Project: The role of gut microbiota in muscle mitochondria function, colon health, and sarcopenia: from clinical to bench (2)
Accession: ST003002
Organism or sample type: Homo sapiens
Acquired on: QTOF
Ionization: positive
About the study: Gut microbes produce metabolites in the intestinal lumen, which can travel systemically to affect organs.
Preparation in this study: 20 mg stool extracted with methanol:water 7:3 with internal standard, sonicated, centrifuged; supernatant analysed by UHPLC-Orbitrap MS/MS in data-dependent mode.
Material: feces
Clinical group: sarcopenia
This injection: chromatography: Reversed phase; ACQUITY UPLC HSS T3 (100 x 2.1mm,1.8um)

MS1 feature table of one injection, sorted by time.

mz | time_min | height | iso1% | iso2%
228.129 | 9.41 | 6.1e2 | - | -
445.331 | 9.42 | 3.7e2 | - | -
229.141 | 9.42 | 3.7e2 | - | -
481.291 | 9.42 | 3.6e2 | - | -
293.210 | 9.44 | 2.9e2 | - | -
570.915 | 9.44 | 2.6e2 | - | -
320.228 | 9.45 | 3.2e2 | - | -
104.993 | 9.46 | 8.9e2 | - | -
570.458 | 9.47 | 2.6e2 | - | -
319.224 | 9.48 | 1.6e3 | - | -
223.169 | 9.48 | 8.8e2 | - | -
180.978 | 9.49 | 5.7e2 | - | -
80.948 | 9.49 | 4.1e2 | - | -
207.159 | 9.49 | 3.3e2 | - | -
158.964 | 9.50 | 4.2e2 | - | -
425.341 | 9.50 | 3.7e2 | - | -
482.404 | 9.51 | 2.8e2 | - | -
461.362 | 9.52 | 3.1e2 | - | -
502.358 | 9.52 | 2.7e2 | - | -
186.118 | 9.54 | 3.3e2 | - | -
445.331 | 9.55 | 3.2e2 | - | -
279.159 | 9.56 | 5.6e2 | - | -
526.431 | 9.56 | 3.1e2 | - | -
301.141 | 9.57 | 9.3e2 | - | -
631.366 | 9.57 | 7.4e2 | - | -
298.274 | 9.57 | 7.3e2 | - | -
497.258 | 9.57 | 2.8e2 | - | -
149.023 | 9.58 | 9.2e2 | - | -
441.335 | 9.58 | 2.9e2 | - | -
457.289 | 9.59 | 5.1e2 | - | -
541.279 | 9.60 | 4.6e2 | - | -
452.334 | 9.60 | 4.1e2 | - | -
570.457 | 9.61 | 2.9e2 | - | -
499.375 | 9.63 | 4.7e2 | - | -
320.228 | 9.63 | 2.5e2 | - | -
286.274 | 9.63 | 7.7e2 | - | -
107.967 | 9.63 | 6.8e2 | - | -
158.964 | 9.64 | 3.7e2 | - | -
590.307 | 9.67 | 4.0e2 | - | -
389.174 | 9.68 | 1.1e3 | - | -
542.286 | 9.68 | 7.1e2 | 56 | -
427.359 | 9.68 | 5.5e2 | - | -
445.367 | 9.68 | 3.5e2 | - | -
431.315 | 9.68 | 3.3e2 | - | -
459.346 | 9.68 | 3.2e2 | - | -
401.345 | 9.68 | 2.7e2 | - | -
481.291 | 9.69 | 3.2e2 | - | -
482.404 | 9.69 | 2.9e2 | - | -
285.123 | 9.69 | 2.8e2 | - | -
455.312 | 9.70 | 5.1e2 | - | -
517.350 | 9.70 | 3.8e2 | - | -
298.273 | 9.71 | 9.4e2 | - | -
441.333 | 9.71 | 7.0e2 | - | -
371.257 | 9.71 | 5.5e2 | - | -
647.339 | 9.72 | 5.9e2 | - | -
505.348 | 9.72 | 3.0e2 | - | -
512.371 | 9.73 | 1.6e3 | 34 | -
869.625 | 9.73 | 1.4e3 | 54 | -
493.328 | 9.73 | 7.0e2 | - | -
490.388 | 9.73 | 4.5e2 | - | -
698.539 | 9.73 | 3.6e2 | - | -
434.294 | 9.73 | 9.9e2 | - | -
587.436 | 9.74 | 1.5e3 | 75 | -
394.332 | 9.74 | 1.4e3 | - | -
323.273 | 9.74 | 6.5e2 | - | -
457.329 | 9.74 | 4.2e2 | - | -
95.086 | 9.74 | 4.2e2 | - | -
397.272 | 9.74 | 3.8e2 | - | -
324.289 | 9.75 | 6.2e2 | - | -
344.279 | 9.76 | 5.6e2 | - | -
524.370 | 9.76 | 3.5e2 | - | -
366.262 | 9.77 | 1.5e3 | 22 | -
897.489 | 9.77 | 1.4e3 | 47 | -
546.353 | 9.77 | 5.6e2 | - | -
364.282 | 9.77 | 4.4e2 | - | -
521.193 | 9.78 | 5.9e2 | - | -
615.313 | 9.78 | 4.4e2 | - | -
597.447 | 9.78 | 4.0e2 | - | -
611.282 | 9.78 | 1.3e3 | - | -
341.147 | 9.78 | 7.7e2 | - | -
609.267 | 9.78 | 6.6e2 | - | -
697.536 | 9.78 | 6.5e2 | - | -
481.363 | 9.78 | 4.9e2 | - | -
610.271 | 9.78 | 4.4e2 | - | -
587.285 | 9.79 | 7.9e2 | - | -
617.473 | 9.79 | 3.3e2 | - | -
615.458 | 9.79 | 3.1e2 | - | -
325.152 | 9.79 | 3.0e2 | - | -
592.324 | 9.80 | 1.6e3 | 43 | -
297.242 | 9.80 | 5.2e2 | - | -
180.102 | 9.80 | 5.2e2 | - | -
405.300 | 9.81 | 5.5e2 | - | -
319.224 | 9.81 | 4.7e2 | - | -
545.394 | 9.82 | 6.0e2 | - | -
405.263 | 9.82 | 5.6e2 | - | -
286.274 | 9.82 | 4.8e2 | - | -
475.341 | 9.82 | 3.9e2 | - | -
80.948 | 9.82 | 3.4e2 | - | -
228.129 | 9.82 | 3.1e2 | - | -
429.319 | 9.83 | 1.4e3 | 28 | -
130.108 | 9.83 | 5.7e2 | - | -
279.232 | 9.83 | 4.6e2 | - | -
461.362 | 9.83 | 3.9e2 | - | -
445.367 | 9.83 | 9.2e2 | - | -
349.273 | 9.83 | 5.4e2 | - | -
365.335 | 9.83 | 4.8e2 | - | -
319.165 | 9.83 | 3.9e2 | - | -
459.346 | 9.83 | 3.8e2 | - | -
440.372 | 9.83 | 2.9e2 | - | -
570.914 | 9.83 | 2.9e2 | - | -
295.227 | 9.83 | 2.6e2 | - | -
285.123 | 9.84 | 8.5e2 | - | -
265.253 | 9.84 | 6.6e2 | - | -
466.304 | 9.85 | 4.8e2 | - | -
481.292 | 9.85 | 4.2e2 | - | -
444.324 | 9.86 | 3.9e2 | - | -
345.237 | 9.87 | 1.2e3 | - | -
443.351 | 9.87 | 7.8e2 | 33 | -
427.357 | 9.87 | 7.0e2 | - | -
645.500 | 9.87 | 4.1e2 | - | -
415.328 | 9.88 | 8.2e2 | - | -
393.347 | 9.88 | 7.1e2 | - | -
529.889 | 9.88 | 5.7e2 | - | -
163.133 | 9.89 | 3.6e2 | - | -
507.368 | 9.90 | 3.8e2 | - | -
81.070 | 9.91 | 3.8e2 | - | -
457.291 | 9.92 | 9.2e2 | - | -
609.267 | 9.92 | 4.9e2 | - | -
647.570 | 9.93 | 9.7e2 | 47 | -
307.263 | 9.93 | 4.0e2 | - | -
306.279 | 9.93 | 4.7e2 | - | -
325.152 | 9.93 | 4.6e2 | - | -
362.245 | 9.93 | 3.9e2 | - | -
614.482 | 9.93 | 2.3e2 | - | -
303.170 | 9.94 | 9.2e2 | - | -
263.236 | 9.94 | 7.4e2 | - | -
348.287 | 9.94 | 7.0e2 | - | -
95.086 | 9.94 | 4.8e2 | - | -
330.297 | 9.94 | 4.5e2 | - | -
485.357 | 9.95 | 3.9e2 | - | -
952.675 | 9.95 | 3.9e2 | - | -
466.233 | 9.96 | 9.8e2 | - | -
286.130 | 9.96 | 4.6e2 | - | -
908.649 | 9.98 | 6.2e2 | 46 | -
463.343 | 9.98 | 4.2e2 | - | -
427.245 | 9.99 | 9.1e2 | - | -
107.967 | 9.99 | 5.8e2 | - | -
570.457 | 9.99 | 3.3e2 | - | -
390.276 | 10.00 | 4.8e2 | - | -
104.993 | 10.00 | 4.5e2 | - | -
443.350 | 10.00 | 4.1e2 | - | -
336.301 | 10.01 | 6.7e2 | - | -
205.143 | 10.01 | 6.2e2 | - | -
319.224 | 10.01 | 4.3e2 | - | -
310.274 | 10.01 | 4.2e2 | - | -
297.241 | 10.01 | 3.4e2 | - | -
461.362 | 10.01 | 3.3e2 | - | -
441.332 | 10.01 | 3.0e2 | - | -
279.232 | 10.01 | 2.9e2 | - | -
864.623 | 10.02 | 1.2e3 | 37 | -
644.493 | 10.02 | 9.5e2 | 31 | -
878.602 | 10.03 | 5.8e2 | - | -
834.575 | 10.04 | 1.6e3 | 47 | -
820.597 | 10.04 | 1.4e3 | 37 | -
839.532 | 10.04 | 4.2e2 | - | -
419.279 | 10.05 | 5.1e2 | - | -
626.410 | 10.06 | 1.6e3 | - | -
455.334 | 10.06 | 7.6e2 | - | -
441.261 | 10.06 | 5.6e2 | - | -
600.467 | 10.07 | 1.4e3 | 38 | -
795.506 | 10.07 | 8.9e2 | 40 | -
776.571 | 10.08 | 1.3e3 | 38 | -
593.322 | 10.08 | 4.5e2 | - | -
561.396 | 10.08 | 4.5e2 | - | -
781.527 | 10.08 | 3.0e2 | - | -
751.480 | 10.09 | 1.5e3 | 38 | -
613.298 | 10.09 | 1.1e3 | 36 | -
641.471 | 10.09 | 7.2e2 | - | -
611.282 | 10.09 | 7.1e2 | 50 | -
513.418 | 10.09 | 6.4e2 | - | -
316.285 | 10.09 | 4.1e2 | - | -
614.482 | 10.09 | 3.1e2 | - | -
466.233 | 10.10 | 1.4e3 | - | -
407.363 | 10.10 | 9.4e2 | 35 | -
732.546 | 10.11 | 9.4e2 | 37 | -
627.414 | 10.12 | 4.7e2 | - | -
467.237 | 10.12 | 4.6e2 | - | -
517.370 | 10.14 | 6.8e2 | - | -
688.519 | 10.15 | 7.6e2 | - | -
428.373 | 10.16 | 4.3e2 | - | -
473.344 | 10.17 | 9.3e2 | 28 | -
485.323 | 10.17 | 6.3e2 | - | -
89.060 | 10.17 | 3.3e2 | - | -
104.993 | 10.17 | 3.1e2 | - | -
645.496 | 10.17 | 2.6e2 | - | -
445.330 | 10.17 | 1.0e3 | 37 | -
380.337 | 10.18 | 9.8e2 | - | -
385.292 | 10.18 | 7.1e2 | - | -
575.376 | 10.18 | 5.9e2 | - | -
305.245 | 10.18 | 4.1e2 | - | -
423.362 | 10.19 | 3.4e2 | - | -
479.372 | 10.19 | 3.0e2 | - | -
87.044 | 10.20 | 1.6e3 | - | -
283.263 | 10.20 | 5.8e2 | - | -
336.307 | 10.20 | 4.4e2 | - | -
195.122 | 10.20 | 3.9e2 | - | -
647.338 | 10.21 | 5.0e2 | - | -
461.362 | 10.22 | 1.1e3 | 34 | -
341.267 | 10.22 | 3.4e2 | - | -
443.352 | 10.22 | 1.3e3 | 24 | -
618.426 | 10.22 | 4.3e2 | - | -
601.469 | 10.22 | 2.9e2 | - | -
151.096 | 10.23 | 2.7e2 | - | -
623.307 | 10.24 | 2.7e2 | - | -
613.297 | 10.25 | 5.0e2 | - | -
557.444 | 10.25 | 4.3e2 | - | -
285.124 | 10.25 | 3.1e2 | - | -
395.255 | 10.26 | 5.4e2 | - | -
574.318 | 10.27 | 7.2e2 | - | -
163.133 | 10.27 | 4.2e2 | - | -
501.389 | 10.27 | 4.8e2 | - | -
297.242 | 10.27 | 3.7e2 | - | -
80.948 | 10.27 | 3.0e2 | - | -
517.370 | 10.28 | 3.2e2 | - | -
445.367 | 10.30 | 1.1e3 | - | -
471.307 | 10.32 | 3.6e2 | - | -
570.456 | 10.32 | 3.6e2 | - | -
446.370 | 10.32 | 3.4e2 | - | -
428.370 | 10.32 | 2.6e2 | - | -
430.337 | 10.33 | 3.3e2 | - | -
336.317 | 10.33 | 3.1e2 | - | -
280.264 | 10.34 | 8.6e2 | - | -
429.328 | 10.34 | 7.9e2 | - | -
469.328 | 10.34 | 7.7e2 | - | -
431.352 | 10.34 | 7.4e2 | - | -
448.354 | 10.34 | 7.0e2 | - | -
427.357 | 10.34 | 3.7e2 | - | -
441.297 | 10.35 | 1.0e3 | - | -
369.347 | 10.35 | 7.4e2 | - | -
391.329 | 10.35 | 3.6e2 | - | -
207.159 | 10.35 | 2.6e2 | - | -
229.141 | 10.36 | 2.9e2 | - | -
433.330 | 10.37 | 4.8e2 | - | -
404.291 | 10.38 | 1.6e3 | - | -
395.362 | 10.38 | 4.9e2 | - | -
322.272 | 10.38 | 4.3e2 | - | -
426.273 | 10.39 | 4.1e2 | - | -
403.284 | 10.40 | 1.4e3 | - | -
421.378 | 10.41 | 9.3e2 | - | -
601.420 | 10.42 | 6.8e2 | - | -
374.305 | 10.42 | 4.5e2 | - | -
538.386 | 10.44 | 6.6e2 | - | -
229.141 | 10.44 | 3.6e2 | - | -
600.416 | 10.45 | 1.5e3 | - | -
207.158 | 10.45 | 2.6e2 | - | -
631.365 | 10.47 | 6.1e2 | - | -
223.205 | 10.47 | 5.4e2 | - | -
421.310 | 10.47 | 6.6e2 | - | -
479.313 | 10.48 | 6.7e2 | - | -
570.915 | 10.48 | 3.0e2 | - | -
439.321 | 10.49 | 3.4e2 | - | -
89.060 | 10.49 | 2.6e2 | - | -
158.964 | 10.50 | 3.5e2 | - | -
479.372 | 10.52 | 3.9e2 | - | -
503.383 | 10.52 | 3.9e2 | - | -
297.242 | 10.52 | 3.5e2 | - | -
455.313 | 10.52 | 3.1e2 | - | -
617.474 | 10.52 | 4.8e2 | - | -
618.426 | 10.53 | 3.6e2 | - | -
485.323 | 10.54 | 5.9e2 | - | -
357.278 | 10.54 | 4.6e2 | - | -
445.330 | 10.54 | 3.2e2 | - | -
480.369 | 10.55 | 6.7e2 | - | -
746.560 | 10.55 | 4.6e2 | - | -
597.447 | 10.55 | 4.0e2 | - | -
428.371 | 10.55 | 2.7e2 | - | -
443.351 | 10.57 | 6.4e2 | - | -
427.303 | 10.57 | 5.5e2 | - | -
383.363 | 10.57 | 1.5e3 | - | -
702.535 | 10.57 | 9.3e2 | 41 | -
405.344 | 10.57 | 5.1e2 | - | -
279.232 | 10.57 | 4.9e2 | - | -
663.461 | 10.57 | 4.5e2 | - | -
439.284 | 10.58 | 4.0e2 | - | -
477.260 | 10.58 | 3.8e2 | - | -
461.361 | 10.58 | 3.7e2 | - | -
354.300 | 10.59 | 6.5e2 | - | -
352.321 | 10.62 | 3.9e2 | - | -
427.357 | 10.62 | 3.8e2 | - | -
575.412 | 10.62 | 8.7e2 | 29 | -
659.511 | 10.62 | 5.4e2 | - | -
618.427 | 10.64 | 3.4e2 | - | -
619.437 | 10.65 | 7.0e2 | - | -
651.602 | 10.66 | 8.3e2 | - | -
532.389 | 10.66 | 3.8e2 | - | -
283.175 | 10.67 | 4.9e2 | - | -
327.201 | 10.67 | 3.8e2 | - | -
239.149 | 10.68 | 5.1e2 | - | -
479.276 | 10.69 | 4.0e2 | - | -
441.299 | 10.69 | 3.4e2 | - | -
483.408 | 10.71 | 1.3e3 | - | -
602.432 | 10.71 | 6.8e2 | - | -
540.392 | 10.71 | 3.7e2 | - | -
561.372 | 10.71 | 3.5e2 | - | -
531.386 | 10.71 | 1.3e3 | - | -
660.292 | 10.71 | 5.8e2 | - | -
195.122 | 10.71 | 5.2e2 | - | -
228.129 | 10.71 | 3.0e2 | - | -
377.325 | 10.72 | 6.5e2 | - | -
560.368 | 10.73 | 1.3e3 | - | -
89.060 | 10.75 | 5.0e2 | - | -
163.133 | 10.76 | 2.9e2 | - | -
461.361 | 10.76 | 7.6e2 | - | -
350.326 | 10.77 | 7.8e2 | - | -
355.282 | 10.79 | 9.4e2 | - | -
151.096 | 10.80 | 5.3e2 | - | -
409.377 | 10.81 | 3.3e2 | - | -
417.299 | 10.81 | 1.0e3 | - | -
256.263 | 10.83 | 1.4e3 | - | -
597.448 | 10.83 | 3.5e2 | - | -
397.378 | 10.87 | 7.1e2 | - | -
599.408 | 10.89 | 5.1e2 | - | -
426.312 | 10.89 | 3.6e2 | - | -
435.288 | 10.90 | 4.0e2 | - | -
107.967 | 10.91 | 3.0e2 | - | -
324.289 | 10.91 | 2.9e2 | - | -
548.300 | 10.93 | 8.7e2 | - | -
314.305 | 10.94 | 1.1e3 | - | -
494.384 | 10.94 | 3.5e2 | - | -
279.232 | 10.95 | 6.0e2 | - | -
597.447 | 10.95 | 5.1e2 | - | -
617.474 | 10.95 | 4.9e2 | - | -
295.227 | 10.96 | 3.1e2 | - | -
575.466 | 10.96 | 5.5e2 | - | -
281.247 | 10.96 | 3.8e2 | - | -
557.453 | 10.96 | 3.4e2 | - | -
659.286 | 10.97 | 7.7e2 | - | -
457.350 | 10.97 | 7.7e2 | - | -
461.361 | 10.97 | 2.8e2 | - | -
637.304 | 10.98 | 1.1e3 | - | -
427.356 | 10.98 | 6.1e2 | - | -
394.332 | 10.98 | 4.6e2 | - | -
428.369 | 10.98 | 2.7e2 | - | -
441.261 | 11.01 | 2.7e2 | - | -
94.041 | 11.02 | 3.8e2 | - | -
353.265 | 11.05 | 6.0e2 | - | -
469.328 | 11.05 | 3.9e2 | - | -
599.407 | 11.05 | 3.4e2 | - | -
479.313 | 11.06 | 3.2e2 | - | -
439.320 | 11.06 | 5.3e2 | - | -
862.607 | 11.06 | 4.5e2 | - | -
672.524 | 11.07 | 6.7e2 | - | -
702.533 | 11.07 | 2.8e2 | - | -
818.581 | 11.09 | 9.5e2 | 51 | -
513.321 | 11.10 | 1.1e3 | 31 | -
535.302 | 11.10 | 6.8e2 | - | -
499.339 | 11.10 | 5.8e2 | - | -
673.527 | 11.10 | 2.9e2 | - | -
459.347 | 11.11 | 1.2e3 | 33 | -
571.459 | 11.11 | 2.5e2 | - | -
87.044 | 11.11 | 5.8e2 | - | -
892.654 | 11.13 | 4.6e2 | - | -
735.485 | 11.13 | 4.3e2 | - | -
691.460 | 11.14 | 3.7e2 | - | -
848.627 | 11.16 | 5.4e2 | - | -
181.123 | 11.16 | 3.8e2 | - | -
642.477 | 11.16 | 7.9e2 | - | -
589.428 | 11.16 | 3.9e2 | - | -
502.377 | 11.16 | 2.8e2 | - | -
598.451 | 11.17 | 3.8e2 | - | -
441.371 | 11.17 | 2.9e2 | - | -
628.498 | 11.18 | 1.1e3 | - | -
607.290 | 11.18 | 3.8e2 | - | -
158.964 | 11.18 | 3.7e2 | - | -
804.602 | 11.19 | 8.3e2 | - | -
297.279 | 11.21 | 8.9e2 | - | -
629.501 | 11.21 | 4.1e2 | - | -
151.096 | 11.21 | 3.1e2 | - | -
417.299 | 11.21 | 1.4e3 | 26 | -
760.576 | 11.23 | 6.4e2 | - | -
545.401 | 11.24 | 4.7e2 | - | -
195.123 | 11.24 | 4.1e2 | - | -
425.376 | 11.24 | 3.0e2 | - | -
716.550 | 11.25 | 6.9e2 | - | -
541.450 | 11.25 | 6.6e2 | - | -
483.406 | 11.25 | 2.9e2 | - | -
600.416 | 11.26 | 1.4e3 | - | -
458.353 | 11.27 | 4.2e2 | - | -
424.363 | 11.27 | 3.0e2 | - | -
239.149 | 11.28 | 3.4e2 | - | -
599.408 | 11.28 | 3.3e2 | - | -
575.465 | 11.28 | 3.2e2 | - | -
483.381 | 11.29 | 4.7e2 | - | -
399.308 | 11.29 | 2.8e2 | - | -
457.350 | 11.30 | 1.6e3 | - | -
501.376 | 11.30 | 7.8e2 | - | -
279.232 | 11.30 | 3.5e2 | - | -
441.299 | 11.30 | 1.0e3 | - | -
369.297 | 11.30 | 4.8e2 | - | -
408.368 | 11.31 | 1.4e3 | 26 | -
